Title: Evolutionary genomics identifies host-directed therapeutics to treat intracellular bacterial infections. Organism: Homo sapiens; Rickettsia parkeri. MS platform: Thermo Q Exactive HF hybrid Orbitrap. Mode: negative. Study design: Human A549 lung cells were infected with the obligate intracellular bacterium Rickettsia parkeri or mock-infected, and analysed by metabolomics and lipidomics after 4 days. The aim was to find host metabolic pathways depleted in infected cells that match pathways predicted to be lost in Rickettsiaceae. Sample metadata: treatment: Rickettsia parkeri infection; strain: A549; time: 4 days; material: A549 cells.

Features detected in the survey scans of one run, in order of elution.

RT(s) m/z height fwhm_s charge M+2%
291 849.5649 7.4e5 9 - -
291 239.0593 6.3e5 4 - -
291 722.5353 4.8e5 3 1 -
291 566.4798 3.6e5 4 - -
291 439.3066 3.1e5 18 - -
291 297.1527 2.8e5 9 - -
291 654.5401 2.5e5 4 - -
291 883.5360 3.5e5 12 - -
291 416.3098 3.4e5 16 - -
291 1505.0632 2.3e5 5 - -
291 295.2275 2.2e5 12 - -
292 1540.0589 3.4e5 3 1 -
292 860.5407 2.7e5 10 - -
292 639.5209 2.2e5 12 - -
292 901.5734 6.6e5 5 - -
292 813.5400 4.5e5 3 - -
292 1575.0743 3.0e5 8 - -
292 625.5059 2.4e5 9 - -
292 708.5194 2.2e5 2 - -
292 1477.0485 2.0e5 3 1 -
293 764.3620 3.7e5 4 - -
293 653.5370 3.6e5 17 - -
293 434.3085 3.3e5 3 - -
293 505.3532 2.7e5 6 - -
293 596.4722 6.8e5 4 1 -
293 1504.0634 3.5e5 4 - -
293 1572.0509 2.5e5 4 1 -
293 673.4189 1.9e5 8 - -
293 1509.0386 6.8e5 3 1 -
293 1499.0503 5.3e5 4 - -
293 1535.0522 4.5e5 6 1 57
293 754.2971 3.0e5 3 - -
293 236.1050 2.9e5 20 - -
294 1548.0495 4.4e5 9 - -
294 674.3335 4.4e5 4 - -
294 1574.0643 4.2e5 8 - -
294 817.5711 3.3e5 8 - -
294 740.3261 3.3e5 4 - -
294 754.3402 2.5e5 3 - -
294 269.2486 2.0e5 7 - -
294 267.2329 1.9e5 9 - -
294 1516.0589 7.5e5 8 1 68
294 1522.0367 7.1e5 4 1 50
294 782.4972 5.0e5 3 - -
294 851.5675 4.2e5 7 - -
294 703.5518 2.4e5 5 - -
294 786.4868 2.3e5 5 - -
294 1479.0475 1.8e5 2 - -
295 770.3364 4.4e5 3 1 -
295 402.2941 1.9e5 4 - -
295 529.4630 1.9e5 4 - -
295 1549.0521 4.9e5 6 1 -
295 756.3210 4.2e5 4 - -
295 785.5177 3.0e5 5 - -
295 658.3999 2.4e5 8 - -
295 740.5229 2.0e5 9 - -
296 816.5681 1.3e6 13 - -
296 378.2756 2.8e5 11 - -
296 280.2362 2.2e5 14 - -
296 1567.0733 2.2e5 4 - -
296 891.5818 2.3e5 3 - -
297 1082.6843 1.1e6 4 1 25
297 1068.6694 3.8e5 4 - -
297 732.5186 3.6e5 6 - -
297 1542.0702 3.4e5 9 - -
297 316.1039 2.6e5 6 - -
297 673.4807 2.2e5 6 - -
297 1544.0823 2.1e5 9 - -
298 813.5679 8.2e5 4 - -
298 854.2907 4.0e5 3 - -
298 746.5354 3.8e5 4 - -
298 874.5038 2.2e5 3 - -
298 738.3097 2.0e5 4 - -
298 745.5003 1.9e5 5 - -
298 748.5506 7.4e5 3 - -
298 798.5444 4.3e5 5 - -
298 508.3755 2.8e5 24 - -
298 712.2952 2.5e5 2 - -
298 338.1973 2.5e5 11 - -
298 726.3103 2.4e5 4 - -
298 375.2750 1.9e5 4 - -
298 1543.0783 3.1e5 10 - -
298 759.5318 2.9e5 8 - -
298 828.5683 2.5e5 6 - -
298 895.5721 2.5e5 3 - -
298 858.3723 2.2e5 2 - -
299 680.4880 3.3e5 3 - -
299 329.2486 2.1e5 5 - -
299 797.5439 8.6e5 12 - -
299 734.5350 7.6e5 9 - -
299 714.5002 4.6e5 4 - -
299 744.4982 4.4e5 3 - -
299 808.5125 3.7e5 7 - -
299 694.5055 3.4e5 4 - -
299 744.2360 2.8e5 2 - -
299 1530.0766 2.1e5 3 - -
299 786.6147 2.0e5 3 - -
300 419.3198 3.0e5 11 - -
300 842.5842 2.8e5 8 - -
300 508.3497 2.4e5 9 - -
300 760.5457 5.1e5 6 - -
300 784.5516 2.1e5 3 - -
301 851.5819 6.7e5 4 - -
301 868.4925 3.8e5 4 - -
301 772.5480 2.6e5 4 - -
301 798.5294 8.0e5 4 - -
301 1489.0953 7.3e5 4 1 58
301 1463.0802 5.1e5 3 - -
301 829.5712 3.3e5 6 - -
301 228.0695 3.1e5 13 - -
302 1434.1052 2.7e5 4 2 -
302 1447.1209 5.0e5 4 - -
302 735.5388 4.3e5 9 - -
302 1518.1304 3.4e5 5 - -
302 737.5368 2.9e5 3 - -
302 1503.1096 2.7e5 3 1 -
302 862.5047 2.3e5 2 - -
302 747.1922 2.0e5 2 - -
303 938.5863 5.7e5 5 - -
303 1447.6149 3.6e5 2 - -
303 770.5345 3.4e5 4 - -
303 761.1975 3.3e5 2 - -
303 1457.6419 3.2e5 3 - -
303 1458.1442 2.1e5 2 - -
303 241.2170 2.0e5 8 - -
303 694.4824 6.9e5 4 1 -
303 644.4673 3.0e5 4 - -
304 301.7942 1.0e6 5 - -
304 764.5149 3.4e5 3 - -
304 618.2873 3.8e5 4 - -
304 761.9541 3.6e5 4 - -
305 1590.1305 8.3e5 3 1 -
305 1564.1141 5.3e5 3 - -
305 1517.1258 4.2e5 4 - -
305 724.4954 2.8e5 7 - -
305 277.2171 2.0e5 13 - -
305 851.5652 8.0e5 2 - -
305 774.5660 6.1e5 2 - -
305 810.5696 2.5e5 5 - -
305 269.2485 2.0e5 3 - -
305 865.5808 1.2e6 2 - -
305 233.1542 2.8e5 8 - -
312 379.3579 8.0e5 5 - -
313 1508.0908 1.7e6 4 1 42
313 888.6502 1.0e6 6 - -
313 896.0349 7.4e5 3 - -
313 887.1508 6.7e5 4 - -
313 760.5492 5.8e5 10 - -
314 887.0640 1.4e6 6 - -
314 892.5823 9.3e5 6 - -
314 889.4718 8.3e5 3 - -
314 551.4799 1.8e6 4 - -
314 301.7970 1.4e6 4 - -
314 887.1169 1.2e6 3 - -
314 880.2054 1.0e6 3 - -
314 786.5669 6.2e5 4 - -
314 653.5366 4.2e5 22 - -
315 885.5522 1.8e6 5 - -
315 508.4734 1.2e6 4 1 -
316 571.4697 1.5e6 3 1 -
316 823.5614 6.6e5 4 - -
316 685.2586 5.9e5 3 - -
317 682.2833 1.2e6 5 - -
317 830.3411 1.1e6 4 - -
317 544.4506 7.7e5 2 - -
317 1452.0430 5.0e5 4 - -
317 746.5818 5.7e5 4 - -
318 1495.1420 3.7e5 3 1 -
318 1534.1059 1.5e6 6 1 56
318 862.5586 7.5e5 5 - -
318 1550.1273 1.4e6 5 1 -
318 837.5498 7.6e5 6 - -
318 793.5346 5.6e5 4 1 -
318 794.5742 4.6e5 4 - -
318 940.6020 3.6e5 5 - -
318 269.2486 2.1e5 3 - -
319 670.4824 1.0e6 4 1 -
319 387.2752 3.3e5 33 - -
319 312.1719 2.6e5 2 - -
319 639.5204 2.6e5 4 - -
319 772.5509 1.7e6 4 - -
319 698.5577 6.3e5 4 - -
319 796.5517 5.0e5 6 1 -
319 726.5104 4.5e5 5 - -
319 297.1529 3.9e5 8 - -
319 790.9716 3.5e5 3 - -
319 718.5315 3.2e5 3 - -
320 836.5446 1.1e6 4 - -
320 824.5451 9.0e5 5 1 -
320 939.5971 7.9e5 9 - -
320 696.4973 7.1e5 4 - -
320 1505.0886 6.5e5 3 - -
320 700.4976 4.8e5 4 - -
320 1531.1124 3.1e5 3 1 -
320 326.1878 2.7e5 3 - -
320 736.5345 2.4e5 4 - -
320 744.5650 1.5e6 4 1 -
320 570.4657 8.6e5 4 - -
320 808.3885 3.8e5 4 - -
320 741.5650 3.0e5 2 - -
321 742.5392 1.1e6 9 - -
321 848.5812 7.4e5 5 1 -
321 761.5531 6.3e5 6 - -
321 810.4034 4.7e5 9 - -
321 648.4833 3.4e5 3 - -
322 534.4891 1.2e6 4 1 -
322 1520.0901 7.0e5 2 1 -
322 784.5521 4.4e5 5 - -
322 834.5676 4.1e5 3 1 -
322 765.5509 2.9e5 4 - -
322 877.5735 8.7e5 10 - -
322 798.5662 7.2e5 5 - -
322 762.5633 6.5e5 4 - -
322 770.3364 5.2e5 4 - -
322 756.3211 4.7e5 2 1 -
322 313.0785 3.0e5 3 - -
322 705.5673 2.5e5 4 - -
322 577.4953 1.8e6 4 1 -
322 1560.1213 7.8e5 5 1 51
322 743.5433 5.4e5 9 - -
322 796.3877 4.2e5 4 - -
322 803.5199 3.2e5 3 - -
322 761.5851 3.1e5 5 - -
322 951.2363 2.9e5 3 - -
322 789.1427 2.3e5 5 - -
323 1574.1365 1.6e6 5 1 42
323 708.4976 8.6e5 4 1 -
323 788.9648 5.3e5 2 2 -
323 1579.0963 4.8e5 4 - -
323 701.5131 4.2e5 7 - -
323 847.5719 3.9e5 4 - -
323 223.0277 3.9e5 3 - -
323 292.1918 2.9e5 28 - -
323 225.4025 2.7e5 4 - -
323 225.3969 2.4e5 5 - -
323 1446.0543 6.4e5 4 1 -
323 788.1430 6.2e5 3 3 -
323 775.5988 3.4e5 4 - -
323 233.1542 3.3e5 4 - -
323 465.3248 1.9e5 9 - -
324 874.5929 6.0e5 7 - -
324 228.0696 4.0e5 9 - -
324 750.5376 2.7e5 4 - -
324 1578.0950 5.8e5 4 - -
324 788.9330 4.7e5 5 - -
324 723.5171 3.2e5 5 - -
324 826.3985 2.2e5 4 - -
325 754.3412 8.6e5 4 1 -
325 740.3253 7.0e5 4 - -
325 737.3257 3.3e5 3 - -
325 1580.1016 3.0e5 7 - -
325 508.3498 2.0e5 6 - -
325 734.5365 1.5e6 5 1 -
325 1496.0701 6.9e5 4 1 -
325 927.5986 5.9e5 5 1 -
325 1572.1205 5.7e5 5 1 -
325 1529.0617 3.3e5 4 - -
325 851.5654 2.4e5 4 - -
325 505.3532 2.1e5 4 - -
326 1473.0727 3.9e5 6 1 -
326 899.6030 3.4e5 6 - -
326 692.3043 4.2e5 5 - -
326 900.6064 3.6e5 4 - -
326 567.5109 2.9e5 5 - -
326 788.9616 2.7e5 3 - -
326 267.2330 2.6e5 18 - -
326 1508.0903 2.0e5 2 - -
326 1504.0611 4.7e5 4 - -
327 1472.0693 4.7e5 5 - -
327 1498.0805 4.6e5 6 1 -
327 633.4875 2.0e5 5 - -
327 222.6477 2.0e5 7 - -
327 449.3125 9.9e5 30 - -
327 507.3751 8.9e5 25 - -
327 222.3965 2.8e5 13 - -
327 879.5954 2.6e5 12 - -
327 222.4028 2.4e5 14 - -
328 714.5467 2.5e5 3 - -
328 316.1040 2.2e5 20 - -
328 553.4957 2.2e5 8 - -
328 836.5822 1.2e6 4 1 -
328 1523.0889 4.6e5 7 - -
328 570.5106 3.1e5 3 - -
328 1454.0251 2.4e5 6 - -
328 269.2486 2.1e5 7 - -
329 301.7962 5.5e5 4 - -
329 280.2362 2.3e5 24 - -
329 705.5681 2.2e5 7 - -
329 1550.1087 2.1e5 5 - -
330 690.4996 1.3e6 4 1 -
330 1455.0272 3.1e5 5 - -
330 670.4825 3.1e5 5 - -
330 508.3760 3.0e5 20 - -
330 735.5175 2.9e5 5 - -
330 1481.0527 2.8e5 5 - -
330 309.2798 4.4e5 11 - -
330 344.1353 4.0e5 27 - -
330 1480.0672 3.6e5 5 - -
330 758.5537 2.6e5 3 - -
330 1535.1256 2.0e5 6 - -
330 876.6136 7.8e5 5 1 -
330 733.5516 6.8e5 5 1 -
330 577.4957 6.2e5 5 1 -
330 534.4894 5.6e5 5 1 -
330 1554.0767 3.0e5 6 1 -
330 676.5285 2.8e5 5 - -
330 1511.0899 2.0e5 3 - -
331 797.6054 1.5e6 4 1 15
331 862.5982 6.0e5 4 - -
331 677.5352 2.7e5 6 - -
331 1524.0925 2.7e5 7 - -
331 1482.0956 2.4e5 2 - -
331 596.5178 2.3e5 5 - -
331 598.4881 2.3e5 4 - -
331 1456.0758 2.3e5 4 1 -
331 250.1446 2.0e5 9 - -
331 327.2328 3.5e5 33 - -
331 1438.0599 2.4e5 2 1 -
332 800.3188 4.9e5 4 - -
332 798.3678 3.9e5 4 - -
332 1512.0469 3.8e5 3 1 44
332 782.3730 2.8e5 4 - -
332 679.5524 3.6e5 17 1 -
332 768.3568 2.6e5 4 - -
332 787.3071 1.9e5 8 - -
333 807.5694 3.8e5 3 - -
333 784.3522 2.9e5 4 - -
333 403.3064 2.8e5 27 - -
333 295.2277 2.4e5 9 - -
333 730.5397 2.2e5 3 - -
333 787.5686 9.2e5 8 - -
333 874.5918 8.4e5 5 1 -
333 392.2916 5.8e5 34 - -
333 717.5184 5.5e5 11 - -
333 1505.0762 5.5e5 4 1 -
333 1462.0333 5.0e5 4 1 46
333 450.3149 3.3e5 30 - -
333 1494.0330 2.9e5 3 1 -
333 1493.0795 2.9e5 3 - -
333 702.3652 2.4e5 4 - -
333 850.2996 2.2e5 3 - -
333 488.3598 2.2e5 13 - -
333 1537.0701 2.1e5 3 - -
333 919.6284 1.8e5 4 - -
333 494.3608 1.8e5 14 - -
334 878.5913 4.4e5 8 - -
334 1530.0876 4.4e5 4 1 -
334 226.0539 4.0e5 32 - -
334 684.4987 1.8e5 4 - -
334 1445.0187 1.9e5 3 - -
334 505.3533 1.9e5 12 - -
334 837.5856 6.6e5 5 - -
334 297.2433 3.6e5 24 - -
334 614.5371 3.2e5 4 - -
334 269.2122 3.0e5 9 - -
335 1465.0831 3.1e5 4 - -
335 1432.0726 2.6e5 3 1 -
335 287.9942 2.5e5 19 - -
335 768.5555 1.8e5 8 - -
336 836.5821 1.2e6 6 - -
336 585.4854 9.8e5 4 1 -
336 522.4895 5.9e5 4 1 -
336 726.5093 5.9e5 5 1 -
336 558.4659 3.2e5 4 - -
336 1507.1032 3.0e5 9 - -
336 1534.1293 2.9e5 7 - -
336 1561.1559 2.9e5 9 - -
336 1547.1430 2.6e5 3 1 -
336 1557.1111 2.4e5 2 - -
336 1414.0592 2.4e5 3 - -
336 413.3635 2.3e5 3 - -
336 786.3035 5.3e5 4 - -
336 1459.0922 2.3e5 7 - -
336 1493.1284 2.0e5 6 - -
336 269.2486 1.9e5 13 - -
336 824.5428 1.9e5 8 - -
336 556.4950 1.9e5 4 - -
337 820.2889 5.1e5 4 - -
337 774.5342 1.2e6 6 - -
337 565.4953 8.3e5 4 1 -
337 757.5517 7.4e5 5 1 -
337 734.5144 5.8e5 4 1 -
337 834.3046 5.1e5 4 1 -
337 1482.0875 3.0e5 6 - -
337 1560.1479 2.9e5 7 - -
337 754.3411 2.6e5 4 - -
337 740.3266 2.4e5 4 - -
337 1490.0927 2.4e5 4 - -
338 742.5315 1.7e6 6 - -
338 489.3950 3.3e5 4 - -
338 1492.1241 2.4e5 3 - -
338 552.4998 2.3e5 5 - -
338 700.5288 1.9e5 6 - -
338 880.6070 1.8e5 8 - -
338 772.2677 1.7e6 4 1 -
338 419.3894 4.7e5 6 - -
338 298.1299 4.6e5 24 - -
338 378.2758 3.5e5 8 - -
338 646.4828 2.8e5 4 - -
338 1484.0990 1.9e5 5 - -
